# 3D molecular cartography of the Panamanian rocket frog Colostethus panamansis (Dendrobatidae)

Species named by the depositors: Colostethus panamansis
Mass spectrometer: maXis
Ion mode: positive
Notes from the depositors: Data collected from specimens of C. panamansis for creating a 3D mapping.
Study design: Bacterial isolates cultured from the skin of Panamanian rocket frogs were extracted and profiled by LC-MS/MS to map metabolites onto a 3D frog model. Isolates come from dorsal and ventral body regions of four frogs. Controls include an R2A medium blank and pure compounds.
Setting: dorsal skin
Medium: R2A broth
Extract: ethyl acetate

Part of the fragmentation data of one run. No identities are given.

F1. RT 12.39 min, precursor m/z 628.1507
133.0827 <104>
223.0618 <483>
224.0623 <95>
225.0419 <402>
266.9997 <109>
281.0520 <222>
285.0063 <229>
297.0779 <103>
299.0616 <519>
300.0672 <214>
303.0210 <96>
355.0661 <1000>
356.0723 <223>
357.0854 <112>
359.0274 <351>
360.0397 <97>
371.1025 <166>
415.2510 <106>

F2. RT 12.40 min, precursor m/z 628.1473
167.0567 <120>
223.0585 <516>
224.0648 <126>
225.0421 <627>
266.9972 <186>
268.9734 <150>
285.0091 <339>
286.0072 <120>
299.0606 <1000>
300.0613 <299>
301.0539 <129>
303.0154 <143>
355.0701 <861>
356.0709 <344>
357.0616 <181>
359.0272 <240>
371.1057 <294>
373.0833 <147>

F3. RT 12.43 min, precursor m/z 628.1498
167.0547 <121>
223.0630 <501>
224.0656 <96>
225.0418 <330>
226.0472 <69>
266.9977 <94>
281.0507 <108>
285.0077 <405>
299.0610 <581>
300.0609 <142>
301.0555 <91>
303.0225 <100>
355.0675 <1000>
356.0690 <274>
357.0656 <143>
359.0266 <263>
371.1007 <257>
373.0809 <90>

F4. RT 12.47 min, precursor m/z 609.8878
117.0906 <356>
175.1324 <199>
177.1096 <290>
207.0840 <177>
223.0651 <216>
233.1693 <661>
239.0895 <224>
253.1037 <253>
282.2789 <214>
297.0776 <180>
355.0664 <1000>
356.0624 <302>
367.1739 <182>
373.0837 <256>
377.3152 <194>
395.2098 <191>
593.3380 <299>
604.4171 <197>

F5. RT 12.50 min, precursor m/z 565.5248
124.0924 <50>
155.0696 <55>
231.9933 <56>
251.1201 <59>
274.2076 <49>
281.2940 <205>
282.2773 <1000>
283.2803 <147>
299.3058 <200>
308.2971 <46>
309.3232 <92>
310.3113 <663>
311.3117 <147>
327.3365 <123>
477.2185 <52>
561.5062 <55>
562.3360 <53>
563.3579 <108>

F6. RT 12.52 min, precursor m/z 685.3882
97.1067 <362>
108.0537 <383>
123.0436 <369>
203.1494 <358>
309.1286 <355>
329.1519 <486>
329.2199 <348>
337.1881 <344>
369.2000 <426>
376.3148 <1000>
422.2533 <348>
440.2122 <376>
515.2686 <351>
552.3322 <638>
553.3307 <557>
608.3901 <429>
609.4093 <490>
665.4782 <422>

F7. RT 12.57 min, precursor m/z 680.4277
179.1105 <57>
325.1958 <41>
343.1684 <55>
383.1394 <47>
423.4000 <42>
439.2001 <195>
495.2652 <812>
496.2710 <251>
497.2556 <87>
551.3253 <1000>
552.3278 <254>
607.3870 <850>
608.3907 <296>
609.3983 <55>
663.4503 <426>
664.4518 <124>
665.4785 <42>
678.4661 <56>

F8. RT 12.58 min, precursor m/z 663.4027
101.0597 <73>
116.0697 <73>
123.0397 <101>
136.0702 <77>
221.1128 <103>
345.1435 <88>
383.1452 <147>
389.2637 <80>
439.2051 <333>
495.2635 <1000>
496.2692 <330>
497.2833 <81>
551.3303 <313>
552.3315 <193>
607.3851 <225>
608.3931 <124>
660.5605 <96>
661.3110 <94>

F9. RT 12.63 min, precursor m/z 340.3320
100.0767 <735>
102.0946 <902>
142.1596 <735>
147.0811 <659>
167.1085 <758>
180.1036 <644>
183.0597 <659>
207.1166 <637>
214.2208 <606>
215.1537 <917>
223.0600 <614>
251.1164 <742>
272.2559 <682>
277.1437 <765>
281.0797 <652>
321.2217 <652>
337.3527 <1000>
338.3443 <735>

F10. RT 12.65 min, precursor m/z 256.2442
102.0836 <243>
126.0877 <297>
130.1216 <256>
137.0868 <319>
153.0522 <252>
155.0709 <319>
162.0495 <284>
164.1021 <256>
171.0595 <233>
176.0727 <287>
182.1182 <307>
200.1211 <246>
210.1128 <885>
212.1256 <1000>
213.1312 <546>
231.1667 <262>
237.2457 <262>
238.2497 <303>

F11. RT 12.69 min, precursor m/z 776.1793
167.0550 <217>
223.0633 <354>
225.0421 <123>
281.0496 <112>
285.0079 <166>
297.0793 <143>
299.0609 <738>
300.0647 <207>
355.0682 <1000>
356.0709 <379>
357.0688 <166>
359.0291 <490>
360.0259 <173>
371.1015 <327>
372.1028 <178>
373.0802 <140>
429.0867 <229>
445.1230 <107>

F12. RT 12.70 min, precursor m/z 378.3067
109.0301 <245>
112.0752 <547>
138.0876 <247>
164.1048 <258>
178.1233 <263>
180.1090 <250>
205.0797 <289>
206.1179 <279>
234.1083 <654>
265.1086 <271>
291.1742 <776>
295.2072 <265>
321.1305 <411>
333.2874 <271>
334.2018 <247>
336.2267 <922>
375.2354 <286>
376.3197 <1000>

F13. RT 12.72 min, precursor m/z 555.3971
97.1138 <46>
136.0609 <1000>
137.0554 <60>
195.1289 <52>
204.1244 <206>
223.0684 <57>
225.0400 <44>
285.0025 <83>
299.0595 <67>
317.2857 <49>
335.2928 <96>
352.3204 <55>
353.3221 <50>
355.0648 <73>
470.3506 <69>
487.3716 <411>
488.3756 <101>
553.4225 <60>

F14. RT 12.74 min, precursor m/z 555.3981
95.0892 <28>
136.0617 <1000>
137.0660 <59>
148.0616 <50>
189.1620 <31>
204.1244 <190>
205.1223 <36>
223.0672 <32>
225.0433 <97>
237.1091 <66>
282.2775 <69>
335.2906 <98>
470.3574 <99>
471.3453 <37>
487.3763 <326>
488.3746 <123>
499.3647 <34>
552.3499 <39>

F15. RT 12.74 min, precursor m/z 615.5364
137.1333 <194>
164.0992 <179>
172.1132 <234>
182.0488 <825>
209.0721 <240>
215.1470 <174>
266.1754 <170>
341.3141 <196>
361.1884 <194>
374.3025 <599>
471.4199 <231>
533.3500 <378>
555.4446 <207>
559.5166 <1000>
560.5152 <469>
613.2928 <180>
613.4169 <443>
613.5161 <198>

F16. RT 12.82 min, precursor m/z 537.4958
123.0442 <20>
192.1559 <21>
222.1118 <20>
254.2498 <80>
281.2939 <170>
282.2778 <1000>
283.2812 <239>
284.2852 <40>
299.3048 <119>
300.3037 <32>
309.3255 <34>
310.3086 <98>
328.3409 <20>

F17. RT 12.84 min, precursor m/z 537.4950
254.2450 <56>
281.2903 <111>
282.2785 <1000>
283.2813 <157>
284.2839 <23>
299.3025 <149>
300.3092 <29>
310.3145 <39>
311.3159 <21>
351.1749 <22>

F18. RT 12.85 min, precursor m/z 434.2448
97.0626 <69>
123.0828 <79>
123.1145 <69>
163.0911 <75>
163.1031 <98>
177.1350 <114>
193.0940 <76>
235.1389 <66>
280.2596 <70>
312.2338 <70>
333.1710 <69>
333.2027 <70>
375.3242 <69>
376.3200 <1000>
377.3194 <243>
390.1852 <86>
390.2345 <134>
391.2435 <107>

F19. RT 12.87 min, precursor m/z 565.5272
111.1129 <69>
123.0410 <78>
135.1130 <68>
217.0714 <52>
281.2933 <153>
282.2793 <965>
283.2752 <101>
284.2938 <98>
299.3017 <63>
300.3081 <62>
307.1521 <58>
308.2883 <79>
309.3248 <175>
310.3091 <1000>
311.3122 <216>
327.3341 <89>
403.1974 <56>
531.4915 <51>

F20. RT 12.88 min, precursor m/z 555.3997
123.0448 <80>
123.0800 <75>
136.0624 <1000>
137.0640 <332>
204.1239 <358>
225.0372 <103>
230.0513 <75>
265.1376 <97>
300.0621 <146>
311.1603 <75>
335.2841 <74>
352.3197 <76>
357.0656 <100>
470.3414 <153>
487.3753 <521>
488.3778 <179>
552.6326 <99>
553.3523 <87>

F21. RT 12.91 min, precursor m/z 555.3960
135.1037 <68>
136.0625 <1000>
137.0607 <91>
175.1510 <60>
177.1261 <74>
178.0583 <64>
191.1457 <65>
223.0529 <75>
254.1067 <60>
285.0101 <66>
295.1171 <86>
301.0584 <90>
336.2982 <62>
355.0654 <92>
376.3283 <77>
487.3757 <439>
488.3873 <99>
509.3996 <60>

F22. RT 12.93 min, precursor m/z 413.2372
120.0848 <105>
123.0816 <104>
144.0821 <147>
148.0767 <129>
167.0773 <105>
171.0051 <135>
178.0809 <97>
189.0164 <601>
208.1026 <119>
209.0825 <266>
229.0513 <141>
273.0638 <196>
298.1611 <116>
301.1407 <1000>
302.1417 <321>
367.1037 <88>
368.2485 <90>
369.1624 <93>

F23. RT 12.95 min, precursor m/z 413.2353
133.0966 <21>
137.0956 <23>
138.0719 <24>
139.0928 <28>
144.0807 <175>
151.1085 <25>
171.0039 <113>
189.0141 <383>
197.0357 <21>
209.0742 <43>
211.0887 <27>
251.0271 <23>
267.0864 <23>
289.1472 <22>
301.1399 <1000>
302.1397 <190>
319.1537 <23>
410.2719 <30>

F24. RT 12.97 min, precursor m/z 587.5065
111.1138 <398>
113.0598 <669>
118.1226 <446>
137.0533 <430>
166.0655 <343>
178.0973 <359>
179.0648 <355>
201.1659 <606>
221.0928 <390>
255.1200 <382>
267.1299 <470>
283.1203 <355>
413.2602 <653>
455.2889 <355>
475.3817 <410>
584.4900 <422>
585.4174 <394>
585.5252 <1000>

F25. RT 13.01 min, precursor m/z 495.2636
123.0401 <774>
123.0798 <677>
145.0769 <895>
149.0692 <1000>
157.0898 <806>
163.0196 <855>
174.1275 <734>
205.0386 <597>
250.1542 <597>
251.0751 <726>
289.1339 <686>
293.1428 <605>
295.1863 <968>
303.1194 <653>
305.1177 <629>
367.1697 <734>
442.8175 <686>
460.2997 <750>

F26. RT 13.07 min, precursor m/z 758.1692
149.0447 <132>
167.0553 <603>
168.0528 <101>
223.0588 <110>
225.0415 <230>
226.0400 <120>
239.0970 <334>
281.0515 <211>
299.0612 <1000>
300.0659 <179>
301.0544 <186>
355.0648 <255>
359.0306 <353>
360.0274 <288>
373.0758 <179>
415.0357 <292>
429.0866 <227>
503.1030 <140>

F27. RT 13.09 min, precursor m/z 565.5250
95.0849 <77>
111.0855 <71>
141.0931 <69>
179.0694 <131>
181.1394 <81>
253.1302 <71>
253.1626 <85>
281.2869 <104>
282.2778 <1000>
283.2857 <284>
299.3039 <213>
301.1853 <83>
309.3206 <89>
310.3111 <746>
311.3139 <334>
327.3315 <205>
339.2331 <79>
563.4037 <103>

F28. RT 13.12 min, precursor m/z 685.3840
123.0423 <639>
143.0690 <518>
177.0833 <593>
197.0718 <552>
237.1122 <669>
279.1179 <541>
292.2173 <773>
341.0200 <581>
356.0700 <674>
429.0840 <1000>
505.2705 <535>
528.9948 <605>
552.3848 <593>
566.2851 <599>
592.3126 <628>
610.4009 <552>
681.2689 <558>
683.6252 <773>

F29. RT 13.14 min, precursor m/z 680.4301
154.0535 <50>
175.1284 <47>
235.1445 <58>
327.0665 <46>
391.1610 <49>
439.2044 <278>
495.2694 <705>
496.2719 <374>
551.3259 <1000>
552.3339 <417>
553.3392 <118>
607.3901 <739>
608.3936 <305>
663.4543 <547>
664.4592 <232>
665.4473 <62>
677.4048 <58>
677.4634 <49>

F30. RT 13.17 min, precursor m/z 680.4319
383.1400 <56>
439.2034 <242>
440.2052 <56>
495.1960 <31>
495.2647 <969>
496.2714 <365>
496.3297 <26>
497.2712 <43>
551.2627 <33>
551.3284 <1000>
552.3282 <362>
553.3360 <67>
607.3905 <744>
608.3972 <241>
609.3989 <64>
663.4529 <469>
664.4570 <281>
665.4539 <45>
